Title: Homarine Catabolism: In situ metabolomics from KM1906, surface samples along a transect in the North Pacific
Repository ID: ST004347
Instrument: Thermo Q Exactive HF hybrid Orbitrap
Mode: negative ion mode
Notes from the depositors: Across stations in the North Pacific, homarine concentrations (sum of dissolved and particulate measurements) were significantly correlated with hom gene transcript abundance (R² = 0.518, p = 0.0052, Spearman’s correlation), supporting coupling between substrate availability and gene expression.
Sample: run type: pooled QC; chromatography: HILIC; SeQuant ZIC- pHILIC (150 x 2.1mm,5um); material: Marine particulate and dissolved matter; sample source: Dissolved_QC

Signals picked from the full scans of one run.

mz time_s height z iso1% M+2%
146.920 1077 7.8e4 - - -
273.884 1077 7.0e4 - - -
338.851 1077 4.5e4 - - -
121.051 1078 3.2e5 - - -
105.045 1078 3.1e5 - - -
150.067 1078 3.0e5 - - -
111.055 1078 2.3e5 - - -
202.073 1078 1.3e5 - - -
84.019 1078 1.2e5 - - -
200.986 1078 1.2e5 - - -
212.017 1078 1.1e5 - - -
227.058 1078 1.1e5 - - -
135.056 1078 1.1e5 - - -
588.701 1078 1.0e5 - - -
193.073 1078 7.4e4 - - -
88.987 1078 7.1e4 - - -
174.067 1078 6.5e4 - - -
104.024 1078 5.7e4 - - -
133.059 1078 5.5e4 - - -
388.821 1079 1.2e5 - - -
358.850 1079 9.9e4 - - -
109.941 1079 7.5e4 - - -
137.940 1080 1.7e5 - - -
400.826 1080 1.6e5 - - -
174.947 1080 1.1e5 - - -
95.975 1080 9.0e4 - - -
244.977 1081 1.2e5 - - -
173.047 1081 9.6e4 - - -
146.035 1081 8.8e4 - - -
139.051 1081 7.2e4 - - -
380.833 1081 6.5e4 - - -
196.063 1081 4.6e4 - - -
133.051 1082 2.3e5 - - -
196.903 1082 5.0e4 - - -
66.009 1083 2.6e5 - - -
90.009 1083 1.9e5 - - -
162.067 1083 1.8e5 - - -
186.078 1083 1.5e5 - - -
108.056 1083 1.2e5 - - -
135.030 1083 8.3e4 - - -
72.992 1083 6.6e4 - - -
191.057 1083 6.4e4 - - -
112.039 1083 5.7e4 - - -
146.097 1084 5.5e4 - - -
190.073 1086 9.2e4 - - -
227.296 1086 7.6e4 - - -
114.933 1087 7.5e4 - - -
176.929 1088 3.9e4 - - -
112.998 1089 7.0e4 - - -
141.000 1089 2.6e5 - - -
227.299 1089 1.0e5 - - -
117.019 1089 6.4e4 - - -
228.050 1089 6.1e4 - - -
280.904 1089 5.1e4 - - -
360.889 1089 4.8e4 - - -
112.014 1089 3.0e4 - - -
159.067 1090 2.4e5 - - -
146.072 1090 1.3e5 - - -
133.040 1090 1.1e5 - - -
216.089 1090 1.0e5 - - -
165.078 1090 8.8e4 - - -
120.019 1090 8.7e4 - - -
110.024 1090 6.5e4 - - -
99.044 1090 5.7e4 - - -
297.918 1090 5.6e4 - - -
77.968 1090 5.2e4 - - -
78.966 1090 4.3e4 - - -
120.056 1091 3.2e5 - - -
130.040 1091 2.7e5 - - -
131.036 1091 2.6e5 - - -
118.040 1091 2.4e5 - - -
157.051 1091 2.3e5 - - -
175.062 1091 2.0e5 - - -
146.035 1091 1.0e5 - - -
237.125 1091 6.7e4 - - -
185.083 1091 6.1e4 - - -
206.163 1091 6.0e4 - - -
225.089 1091 5.4e4 - - -
171.067 1092 2.7e5 - - -
108.019 1092 1.8e5 - - -
111.019 1092 1.3e5 - - -
160.062 1092 7.9e4 - - -
61.970 1092 7.0e4 - - -
235.122 1092 5.6e4 - - -
100.003 1092 5.0e4 - - -
163.062 1093 3.2e5 - - -
95.024 1093 3.1e5 - - -
107.024 1093 3.0e5 - - -
81.045 1093 2.7e5 - - -
82.040 1093 2.4e5 - - -
110.035 1093 2.4e5 - - -
65.997 1093 2.1e5 - - -
97.040 1093 2.1e5 - - -
138.067 1093 1.7e5 - - -
152.046 1093 1.4e5 - - -
67.029 1093 1.3e5 - - -
161.046 1093 1.2e5 - - -
164.046 1093 1.1e5 - - -
113.035 1093 1.0e5 - - -
212.241 1093 9.7e4 - - -
